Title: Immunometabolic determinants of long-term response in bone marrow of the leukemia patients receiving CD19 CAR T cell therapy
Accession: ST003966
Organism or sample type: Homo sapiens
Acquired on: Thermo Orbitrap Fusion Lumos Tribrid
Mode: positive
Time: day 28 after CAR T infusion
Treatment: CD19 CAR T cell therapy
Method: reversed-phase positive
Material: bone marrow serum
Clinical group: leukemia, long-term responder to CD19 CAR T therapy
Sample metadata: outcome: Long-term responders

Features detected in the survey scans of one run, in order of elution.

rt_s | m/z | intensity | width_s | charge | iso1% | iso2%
358 | 577.717 | 2.8e6 | 3 | - | - | -
358 | 577.316 | 2.5e6 | 3 | 1 | 16 | -
358 | 577.917 | 2.1e6 | 3 | - | - | -
358 | 134.552 | 1.4e6 | 2 | - | - | -
358 | 481.598 | 7.1e5 | 3 | - | - | -
358 | 721.644 | 2.2e6 | 2 | 2 | 66 | -
358 | 721.394 | 1.5e6 | 3 | 2 | 113 | -
359 | 449.153 | 4.2e6 | 2 | - | - | -
359 | 198.073 | 4.1e6 | 2 | 2 | 16 | -
359 | 403.148 | 4.0e6 | 2 | 1 | 17 | -
359 | 363.202 | 3.6e6 | 3 | 1 | 26 | -
359 | 134.553 | 3.3e6 | 2 | - | - | -
359 | 206.096 | 3.1e6 | 2 | - | - | -
359 | 316.037 | 2.7e6 | 3 | 1 | 8 | -
359 | 202.579 | 2.6e6 | 2 | - | - | -
359 | 425.173 | 2.6e6 | 2 | - | - | -
359 | 182.098 | 2.5e6 | 3 | - | - | -
359 | 423.154 | 2.1e6 | 2 | - | - | -
359 | 146.061 | 1.9e6 | 3 | - | - | -
359 | 277.051 | 1.9e6 | 3 | - | - | -
359 | 142.539 | 1.8e6 | 3 | - | - | -
359 | 288.042 | 1.7e6 | 3 | - | - | -
359 | 278.051 | 1.6e6 | 3 | - | - | -
359 | 201.080 | 1.4e6 | 2 | - | - | -
359 | 287.083 | 1.4e6 | 3 | - | - | -
359 | 283.126 | 1.4e6 | 2 | - | - | -
359 | 127.089 | 1.4e6 | 3 | - | - | -
359 | 199.074 | 1.4e6 | 2 | - | - | -
359 | 439.124 | 1.3e6 | 3 | - | - | -
359 | 209.070 | 1.3e6 | 3 | - | - | -
359 | 255.066 | 1.2e6 | 4 | - | - | -
359 | 415.144 | 1.1e6 | 2 | - | - | -
359 | 126.564 | 1.0e6 | 3 | - | - | -
359 | 253.048 | 1.0e6 | 3 | - | - | -
359 | 125.548 | 9.7e5 | 3 | - | - | -
359 | 560.060 | 9.4e5 | 2 | - | - | -
359 | 138.072 | 9.2e5 | 3 | - | - | -
359 | 559.808 | 8.2e5 | 2 | - | - | -
359 | 271.039 | 7.7e5 | 3 | - | - | -
359 | 233.089 | 7.5e5 | 3 | - | - | -
359 | 231.093 | 7.5e5 | 3 | - | - | -
359 | 143.558 | 7.1e5 | 3 | - | - | -
359 | 755.411 | 2.5e6 | 3 | 1 | 38 | -
359 | 220.572 | 2.0e6 | 3 | - | - | -
359 | 251.052 | 1.9e6 | 3 | - | - | -
359 | 483.174 | 1.5e6 | 2 | - | - | -
359 | 158.118 | 1.2e6 | 3 | - | - | -
359 | 146.543 | 1.2e6 | 4 | - | - | -
359 | 201.579 | 1.2e6 | 2 | - | - | -
359 | 199.093 | 1.1e6 | 3 | - | - | -
359 | 573.317 | 9.3e5 | 2 | - | - | -
359 | 463.263 | 8.3e5 | 3 | 2 | 65 | -
359 | 626.859 | 7.7e5 | 2 | - | - | -
360 | 328.675 | 1.0e6 | 4 | - | - | -
360 | 287.162 | 9.4e5 | 3 | - | - | -
360 | 559.289 | 8.6e5 | 5 | 1 | 26 | -
360 | 418.242 | 7.9e5 | 3 | 3 | 63 | -
360 | 472.727 | 3.6e6 | 2 | - | - | -
360 | 629.633 | 3.6e6 | 3 | 3 | 114 | -
360 | 472.476 | 3.5e6 | 2 | 2 | 51 | -
360 | 178.291 | 6.9e5 | 4 | - | - | -
361 | 710.078 | 5.6e6 | 3 | - | - | -
361 | 828.089 | 5.3e6 | 2 | 2 | 51 | -
361 | 710.222 | 4.4e6 | 3 | - | - | -
361 | 827.923 | 4.3e6 | 3 | 3 | 116 | -
361 | 709.649 | 1.6e6 | 2 | - | - | -
361 | 621.445 | 1.5e6 | 2 | - | - | -
361 | 993.505 | 1.4e6 | 2 | - | - | -
361 | 993.906 | 1.1e6 | 2 | - | - | -
361 | 621.194 | 9.6e5 | 2 | 2 | 58 | -
361 | 993.305 | 7.6e5 | 2 | - | - | -
361 | 467.177 | 4.4e6 | 2 | 1 | 22 | -
361 | 261.145 | 4.2e6 | 2 | 1 | 10 | -
361 | 709.792 | 4.2e6 | 3 | 1 | 10 | -
361 | 828.424 | 3.7e6 | 2 | - | - | -
361 | 710.365 | 2.4e6 | 2 | - | - | -
361 | 827.755 | 1.6e6 | 2 | 1 | 71 | -
361 | 710.508 | 1.5e6 | 3 | - | - | -
361 | 621.570 | 1.2e6 | 2 | - | - | -
361 | 621.319 | 1.2e6 | 2 | - | - | -
361 | 125.987 | 1.2e6 | 3 | - | - | -
361 | 178.287 | 8.1e5 | 4 | - | - | -
362 | 269.092 | 1.1e6 | 2 | - | - | -
362 | 537.174 | 8.1e5 | 3 | 1 | 31 | -
362 | 418.118 | 8.0e5 | 2 | - | - | -
363 | 525.107 | 1.9e6 | 2 | - | - | -
363 | 127.095 | 1.8e6 | 3 | - | - | -
363 | 326.092 | 1.5e6 | 2 | - | - | -
363 | 587.034 | 7.8e5 | 2 | - | - | -
363 | 217.960 | 7.6e5 | 13 | - | - | -
363 | 300.156 | 7.0e5 | 2 | - | - | -
363 | 167.977 | 3.1e6 | 61 | - | - | -
363 | 484.210 | 6.9e5 | 2 | 2 | 48 | -
363 | 645.331 | 6.9e5 | 2 | - | - | -
364 | 125.986 | 1.4e6 | 2 | - | - | -
364 | 296.215 | 8.9e5 | 2 | - | - | -
365 | 190.993 | 5.4e6 | 125 | - | - | -
365 | 126.136 | 1.1e6 | 16 | - | - | -
367 | 162.998 | 4.3e6 | 87 | - | - | -
367 | 125.986 | 1.5e6 | 9 | - | - | -
367 | 130.008 | 1.2e6 | 21 | - | - | -
367 | 467.177 | 1.2e6 | 2 | 1 | 27 | -
367 | 128.951 | 1.1e6 | 7 | - | - | -
367 | 143.040 | 1.1e6 | 12 | 1 | 5 | -
368 | 296.070 | 3.9e6 | 2 | 1 | 12 | -
368 | 374.113 | 3.4e6 | 3 | 1 | 13 | -
368 | 207.149 | 2.8e6 | 2 | 1 | 11 | -
368 | 472.102 | 2.7e6 | 2 | 1 | 19 | -
368 | 283.175 | 2.3e6 | 3 | 1 | 12 | -
368 | 300.202 | 1.9e6 | 3 | 1 | 13 | -
368 | 305.157 | 1.1e6 | 3 | - | - | -
368 | 328.233 | 9.4e5 | 2 | - | - | -
368 | 164.994 | 8.6e5 | 83 | 1 | 7 | 7
369 | 316.212 | 5.4e6 | 2 | 1 | 17 | -
369 | 113.964 | 2.0e6 | 12 | - | - | -
369 | 360.742 | 1.2e6 | 3 | 2 | 40 | -
369 | 693.704 | 1.2e6 | 2 | 3 | 101 | -
369 | 270.054 | 3.5e6 | 2 | 1 | 10 | -
369 | 295.129 | 2.9e6 | 2 | 1 | 12 | -
369 | 520.781 | 2.9e6 | 3 | - | - | -
369 | 520.530 | 2.3e6 | 3 | 2 | 67 | -
371 | 140.982 | 9.7e5 | 6 | - | - | -
371 | 318.191 | 2.4e6 | 2 | - | - | -
371 | 128.951 | 1.2e6 | 7 | - | - | -
371 | 246.170 | 8.9e5 | 3 | - | - | -
372 | 300.199 | 1.9e6 | 2 | 2 | 36 | -
372 | 572.954 | 1.2e6 | 3 | 3 | 64 | -
372 | 599.391 | 1.0e6 | 2 | 1 | 30 | -
372 | 586.933 | 1.0e6 | 3 | 3 | 113 | -
373 | 871.110 | 4.2e6 | 2 | 1 | 44 | 25
373 | 210.021 | 2.2e6 | 3 | - | - | -
373 | 126.012 | 2.1e6 | 3 | - | - | -
373 | 791.153 | 1.6e6 | 2 | - | - | -
373 | 893.092 | 1.5e6 | 2 | - | - | -
373 | 267.025 | 1.4e6 | 3 | - | - | -
373 | 539.013 | 1.3e6 | 2 | 1 | 23 | -
373 | 209.013 | 1.3e6 | 2 | - | - | -
373 | 467.023 | 1.2e6 | 2 | - | - | -
373 | 258.020 | 1.2e6 | 2 | - | - | -
373 | 455.033 | 1.0e6 | 2 | - | - | -
373 | 266.006 | 1.0e6 | 2 | 1 | 20 | -
373 | 474.006 | 8.9e5 | 3 | - | - | -
373 | 378.084 | 8.7e5 | 3 | - | - | -
373 | 227.023 | 8.3e5 | 3 | - | - | -
373 | 480.023 | 7.2e5 | 3 | - | - | -
373 | 307.661 | 1.9e6 | 2 | 2 | 30 | -
373 | 275.114 | 1.5e6 | 2 | - | - | -
373 | 338.624 | 1.5e6 | 2 | 2 | 38 | -
373 | 261.098 | 1.3e6 | 3 | - | - | -
373 | 326.634 | 1.0e6 | 2 | - | - | -
373 | 287.136 | 9.6e5 | 2 | - | - | -
373 | 651.340 | 9.3e5 | 2 | - | - | -
373 | 636.296 | 7.2e5 | 2 | - | - | -
374 | 332.208 | 1.3e6 | 2 | - | - | -
375 | 113.964 | 2.0e6 | 10 | - | - | -
375 | 573.313 | 1.4e6 | 3 | - | - | -
375 | 536.271 | 1.1e6 | 2 | - | - | -
375 | 699.339 | 7.7e5 | 2 | - | - | -
375 | 572.712 | 5.0e6 | 3 | 1 | 5 | -
375 | 572.912 | 3.8e6 | 3 | - | - | -
375 | 572.511 | 3.2e6 | 2 | 1 | 13 | -
375 | 573.113 | 2.2e6 | 2 | - | - | -
375 | 715.638 | 2.2e6 | 2 | 2 | 57 | -
375 | 715.888 | 2.0e6 | 2 | - | - | -
375 | 715.387 | 1.3e6 | 3 | 1 | 61 | -
376 | 704.158 | 5.2e6 | 2 | - | - | -
376 | 703.957 | 5.1e6 | 3 | 1 | 11 | -
376 | 704.358 | 3.6e6 | 2 | - | - | -
376 | 126.091 | 3.1e6 | 8 | - | - | -
376 | 703.757 | 2.8e6 | 3 | 1 | 30 | -
376 | 879.694 | 2.8e6 | 3 | 2 | 76 | -
376 | 704.559 | 2.0e6 | 3 | - | - | -
376 | 879.444 | 2.0e6 | 2 | 2 | 143 | -
376 | 531.911 | 1.6e6 | 3 | 3 | 94 | -
376 | 125.986 | 1.4e6 | 8 | - | - | -
376 | 114.091 | 1.2e6 | 9 | - | - | -
376 | 797.362 | 1.1e6 | 3 | 2 | 58 | -
376 | 298.086 | 8.1e5 | 3 | - | - | -
377 | 935.163 | 4.6e6 | 2 | 1 | 37 | -
377 | 344.228 | 3.5e6 | 2 | 1 | 13 | -
377 | 855.206 | 3.4e6 | 2 | 1 | 38 | -
377 | 957.144 | 2.7e6 | 2 | 1 | 29 | -
377 | 471.166 | 2.0e6 | 5 | 1 | 23 | -
377 | 651.006 | 1.8e6 | 3 | 3 | 104 | -
377 | 490.067 | 1.6e6 | 3 | - | - | -
377 | 327.201 | 1.5e6 | 2 | - | - | -
377 | 487.059 | 1.3e6 | 2 | - | - | -
377 | 997.089 | 1.3e6 | 2 | 1 | 61 | 28
377 | 468.743 | 1.2e6 | 3 | 2 | 51 | -
377 | 506.032 | 1.1e6 | 3 | 1 | 15 | -
377 | 512.049 | 1.1e6 | 3 | 1 | 13 | -
377 | 522.004 | 1.0e6 | 2 | - | - | -
377 | 529.017 | 9.5e5 | 2 | - | - | -
377 | 528.017 | 9.4e5 | 3 | - | - | -
377 | 349.183 | 7.7e5 | 2 | - | - | -
377 | 274.033 | 7.6e5 | 2 | - | - | -
377 | 539.270 | 4.2e6 | 2 | 2 | 58 | -
377 | 573.273 | 1.1e6 | 3 | 2 | 37 | -
377 | 197.128 | 9.2e5 | 2 | - | - | -
377 | 573.022 | 9.1e5 | 4 | 2 | 59 | -
379 | 307.140 | 2.4e6 | 2 | - | - | -
379 | 138.986 | 1.1e6 | 19 | - | - | -
379 | 423.506 | 1.6e6 | 2 | 3 | 55 | -
379 | 634.755 | 1.4e6 | 2 | 2 | 47 | -
379 | 614.781 | 1.4e6 | 2 | 2 | 59 | -
379 | 169.977 | 8.7e5 | 23 | - | - | -
379 | 415.512 | 8.4e5 | 2 | - | - | -
380 | 843.792 | 1.6e6 | 3 | - | - | -
380 | 736.700 | 1.5e6 | 2 | 3 | 127 | -
380 | 843.992 | 1.2e6 | 4 | - | - | -
380 | 843.592 | 1.1e6 | 2 | - | - | -
380 | 632.302 | 5.2e6 | 2 | 2 | 60 | -
380 | 1020.509 | 1.1e6 | 2 | - | - | -
380 | 522.253 | 1.1e6 | 2 | - | - | -
380 | 538.081 | 9.3e5 | 2 | - | - | -
380 | 140.982 | 8.9e5 | 9 | - | - | -
380 | 844.192 | 8.5e5 | 3 | - | - | -
380 | 645.332 | 8.0e5 | 3 | - | - | -
381 | 768.849 | 4.2e6 | 2 | 2 | 71 | -
382 | 248.222 | 1.9e6 | 2 | - | - | -
382 | 125.060 | 9.3e5 | 2 | - | - | -
383 | 263.150 | 5.3e6 | 2 | - | - | -
383 | 539.270 | 4.1e6 | 2 | - | - | -
383 | 618.344 | 2.3e6 | 3 | 2 | 55 | -
383 | 743.676 | 2.3e6 | 4 | - | - | -
384 | 178.290 | 3.4e6 | 4 | - | - | -
384 | 239.105 | 2.7e6 | 3 | - | - | -
384 | 104.526 | 2.1e6 | 3 | - | - | -
384 | 234.688 | 1.5e6 | 3 | - | - | -
384 | 235.678 | 1.3e6 | 3 | - | - | -
384 | 231.353 | 2.6e6 | 3 | - | - | -
385 | 940.696 | 5.1e6 | 3 | - | - | -
385 | 940.759 | 2.4e6 | 3 | - | - | -
385 | 469.354 | 2.0e6 | 5 | - | - | -
385 | 388.254 | 1.4e6 | 4 | - | - | -
385 | 104.524 | 1.3e6 | 3 | - | - | -
385 | 141.959 | 8.3e5 | 60 | - | - | -
385 | 126.091 | 3.0e6 | 6 | - | - | -
386 | 265.118 | 5.1e6 | 2 | - | - | -
386 | 287.100 | 1.3e6 | 2 | - | - | -
386 | 130.050 | 8.6e5 | 2 | - | - | -
387 | 194.079 | 1.5e6 | 2 | - | - | -
387 | 252.035 | 1.4e6 | 2 | - | - | -
387 | 488.995 | 1.3e6 | 2 | 2 | 57 | -
387 | 897.954 | 1.3e6 | 2 | 1 | 56 | -
387 | 637.563 | 1.0e6 | 3 | - | - | -
387 | 651.657 | 7.1e5 | 2 | - | - | -
387 | 291.145 | 6.9e5 | 10 | - | - | -
387 | 489.245 | 1.4e6 | 2 | - | - | -
387 | 160.133 | 9.6e5 | 2 | - | - | -
387 | 154.086 | 6.8e5 | 3 | - | - | -
388 | 1145.414 | 6.9e5 | 3 | - | - | -
388 | 1069.645 | 1.1e6 | 3 | 1 | 25 | -
389 | 936.190 | 9.7e5 | 4 | 2 | 59 | -
389 | 935.940 | 9.2e5 | 2 | 2 | 115 | -
389 | 141.978 | 7.9e5 | 38 | - | - | -
389 | 1069.502 | 7.6e5 | 3 | - | - | -
389 | 130.966 | 7.4e5 | 57 | - | - | -
389 | 445.735 | 7.3e5 | 3 | - | - | -
389 | 936.316 | 7.2e5 | 3 | - | - | -
389 | 1069.788 | 6.8e5 | 3 | - | - | -
389 | 749.382 | 2.2e6 | 2 | - | - | -
389 | 113.964 | 1.9e6 | 4 | - | - | -
389 | 936.066 | 8.5e5 | 4 | 2 | 81 | -
389 | 1070.074 | 8.1e5 | 3 | - | - | -
389 | 1018.144 | 7.2e5 | 3 | - | - | -
390 | 416.112 | 2.1e6 | 3 | 1 | 18 | -
390 | 869.769 | 8.1e5 | 2 | 3 | 163 | -
390 | 1070.216 | 7.6e5 | 2 | - | - | -
391 | 539.558 | 1.6e6 | 2 | 3 | 56 | -
391 | 126.136 | 1.0e6 | 7 | - | - | -
391 | 480.213 | 7.4e5 | 2 | - | - | -
391 | 819.824 | 6.8e5 | 2 | 2 | 84 | -
391 | 923.448 | 3.7e6 | 3 | 3 | 108 | -
391 | 791.671 | 3.6e6 | 3 | 1 | 6 | -
391 | 432.280 | 3.5e6 | 2 | - | - | -
391 | 791.814 | 3.1e6 | 3 | - | - | -
391 | 791.958 | 2.7e6 | 3 | - | - | -
391 | 923.281 | 2.5e6 | 2 | 3 | 170 | -
391 | 792.243 | 1.9e6 | 4 | - | - | -
391 | 1260.635 | 1.7e6 | 3 | 2 | 138 | -
391 | 659.723 | 1.6e6 | 2 | - | - | -
391 | 357.086 | 1.5e6 | 2 | - | - | -
391 | 792.386 | 1.0e6 | 3 | - | - | -
391 | 848.086 | 9.2e5 | 2 | 3 | 155 | -
391 | 644.301 | 9.1e5 | 2 | - | - | -
391 | 660.123 | 8.9e5 | 2 | - | - | -
391 | 923.114 | 8.0e5 | 3 | - | - | -
391 | 642.302 | 8.0e5 | 2 | - | - | -
391 | 415.254 | 7.9e5 | 2 | - | - | -
391 | 1107.937 | 7.5e5 | 2 | 1 | 28 | -
391 | 642.053 | 6.9e5 | 2 | - | - | -
391 | 1108.135 | 6.8e5 | 4 | - | - | -
392 | 792.101 | 1.7e6 | 3 | - | - | -
392 | 790.968 | 1.3e6 | 3 | - | - | -
392 | 791.528 | 1.3e6 | 3 | 1 | 23 | -
392 | 791.371 | 1.3e6 | 2 | - | - | -
392 | 791.168 | 1.2e6 | 3 | - | - | -
392 | 178.288 | 1.1e6 | 4 | - | - | -
392 | 1031.198 | 1.1e6 | 3 | - | - | -
392 | 659.922 | 9.9e5 | 3 | - | - | -
392 | 988.957 | 9.6e5 | 3 | - | - | -
392 | 989.209 | 9.5e5 | 3 | - | - | -
392 | 824.651 | 9.2e5 | 2 | - | - | -
392 | 1031.055 | 7.9e5 | 2 | - | - | -
392 | 1031.484 | 7.4e5 | 3 | - | - | -
392 | 791.569 | 6.9e5 | 3 | - | - | -
392 | 773.315 | 4.7e6 | 3 | 2 | 84 | -
392 | 202.217 | 3.2e6 | 4 | 1 | 12 | -
392 | 443.250 | 2.0e6 | 2 | - | - | -
392 | 971.460 | 1.3e6 | 2 | - | - | -
392 | 215.125 | 1.3e6 | 6 | - | - | -
392 | 972.175 | 1.2e6 | 3 | - | - | -
392 | 1133.201 | 1.1e6 | 2 | 2 | 105 | -
392 | 1108.336 | 8.0e5 | 4 | - | - | -
392 | 446.086 | 7.2e5 | 2 | - | - | -
392 | 1054.337 | 7.0e5 | 2 | 3 | 169 | -
393 | 971.602 | 2.1e6 | 5 | 1 | 16 | -
393 | 971.745 | 2.0e6 | 3 | - | - | -
393 | 904.434 | 1.8e6 | 3 | - | - | -
393 | 904.147 | 1.6e6 | 3 | - | - | -
393 | 972.031 | 1.5e6 | 3 | - | - | -
393 | 904.004 | 1.5e6 | 2 | 1 | 20 | -
393 | 1133.533 | 1.0e6 | 3 | 2 | 74 | -
393 | 178.290 | 9.7e5 | 4 | - | - | -
393 | 1054.502 | 8.8e5 | 3 | 3 | 118 | -
393 | 1133.867 | 8.3e5 | 4 | - | - | -
393 | 988.750 | 3.4e6 | 2 | - | - | -
393 | 447.118 | 3.0e6 | 2 | - | - | -
393 | 988.500 | 2.4e6 | 2 | 2 | 95 | -
393 | 445.735 | 2.2e6 | 2 | 2 | 52 | -
393 | 492.019 | 2.0e6 | 2 | 1 | 29 | 22
393 | 412.081 | 1.8e6 | 2 | - | - | -
393 | 971.887 | 1.8e6 | 4 | - | - | -
393 | 200.201 | 1.7e6 | 3 | - | - | -
393 | 475.149 | 1.6e6 | 2 | - | - | -
393 | 989.252 | 1.4e6 | 3 | - | - | -
393 | 988.249 | 1.3e6 | 2 | - | - | -
393 | 524.030 | 1.2e6 | 2 | 1 | 53 | -
393 | 257.077 | 9.5e5 | 2 | - | - | -
393 | 255.036 | 8.3e5 | 2 | - | - | -
393 | 279.170 | 7.0e5 | 2 | - | - | -
394 | 539.024 | 9.6e5 | 2 | - | - | -
394 | 718.362 | 7.3e5 | 2 | 3 | 121 | -
395 | 627.314 | 4.6e6 | 4 | 1 | 35 | 6
395 | 759.845 | 3.0e6 | 2 | 2 | 82 | -
395 | 143.040 | 1.3e6 | 32 | - | - | -
395 | 797.048 | 1.1e6 | 2 | 3 | 130 | -
395 | 539.274 | 1.1e6 | 2 | - | - | -
395 | 651.299 | 8.9e5 | 2 | - | - | -
395 | 702.512 | 4.4e6 | 2 | 3 | 68 | -
395 | 702.344 | 3.4e6 | 2 | 3 | 114 | -
395 | 842.611 | 2.4e6 | 2 | 1 | 17 | -
395 | 842.812 | 2.2e6 | 2 | - | - | -
395 | 843.012 | 1.9e6 | 2 | - | - | -
395 | 751.653 | 1.4e6 | 3 | 2 | 46 | -
395 | 843.213 | 1.4e6 | 3 | - | - | -
395 | 751.903 | 1.3e6 | 2 | - | - | -
395 | 128.951 | 1.3e6 | 18 | - | - | -
395 | 842.411 | 1.1e6 | 2 | - | - | -
395 | 1053.263 | 1.0e6 | 2 | - | - | -
395 | 751.402 | 8.4e5 | 2 | - | - | -
396 | 774.196 | 2.0e6 | 2 | 1 | 23 | -
396 | 362.173 | 1.7e6 | 3 | - | - | -
396 | 670.356 | 1.1e6 | 2 | 3 | 115 | -
396 | 645.165 | 7.5e5 | 2 | 1 | 40 | -
396 | 561.188 | 2.5e6 | 3 | 1 | 22 | 10
396 | 774.596 | 2.4e6 | 2 | - | - | -
396 | 1091.426 | 2.1e6 | 3 | 1 | 56 | 24
396 | 645.498 | 2.0e6 | 3 | - | - | -
396 | 774.396 | 2.0e6 | 3 | - | - | -
396 | 645.331 | 1.4e6 | 3 | 3 | 128 | -
396 | 774.797 | 1.4e6 | 3 | - | - | -
396 | 699.366 | 1.3e6 | 2 | 3 | 100 | -
396 | 307.140 | 1.3e6 | 3 | - | - | -
396 | 546.218 | 1.1e6 | 2 | - | - | -
396 | 645.832 | 1.1e6 | 3 | - | - | -
396 | 773.996 | 9.9e5 | 2 | - | - | -
396 | 503.214 | 7.8e5 | 3 | - | - | -
396 | 982.737 | 7.8e5 | 2 | - | - | -
396 | 623.116 | 6.9e5 | 3 | - | - | -
397 | 476.306 | 3.6e6 | 3 | 1 | 22 | -
397 | 473.181 | 2.6e6 | 2 | 1 | 20 | -
397 | 983.023 | 1.0e6 | 2 | - | - | -
397 | 774.997 | 9.2e5 | 3 | - | - | -
397 | 183.102 | 8.5e5 | 6 | - | - | -
397 | 334.047 | 1.4e6 | 3 | - | - | -
397 | 560.114 | 7.3e5 | 3 | 1 | 30 | -
398 | 137.987 | 1.4e6 | 45 | - | - | -
399 | 195.123 | 1.7e6 | 57 | - | - | -
399 | 128.951 | 1.3e6 | 3 | - | - | -
399 | 130.008 | 1.1e6 | 14 | - | - | -
399 | 126.136 | 1.1e6 | 3 | - | - | -
399 | 134.060 | 7.9e5 | 5 | - | - | -
400 | 674.341 | 1.6e6 | 2 | - | - | -
400 | 674.541 | 1.3e6 | 3 | - | - | -
400 | 842.925 | 1.2e6 | 2 | - | - | -
400 | 169.086 | 1.1e6 | 11 | 1 | 11 | -
400 | 674.742 | 1.1e6 | 3 | - | - | -
400 | 842.674 | 9.8e5 | 2 | 2 | 80 | -
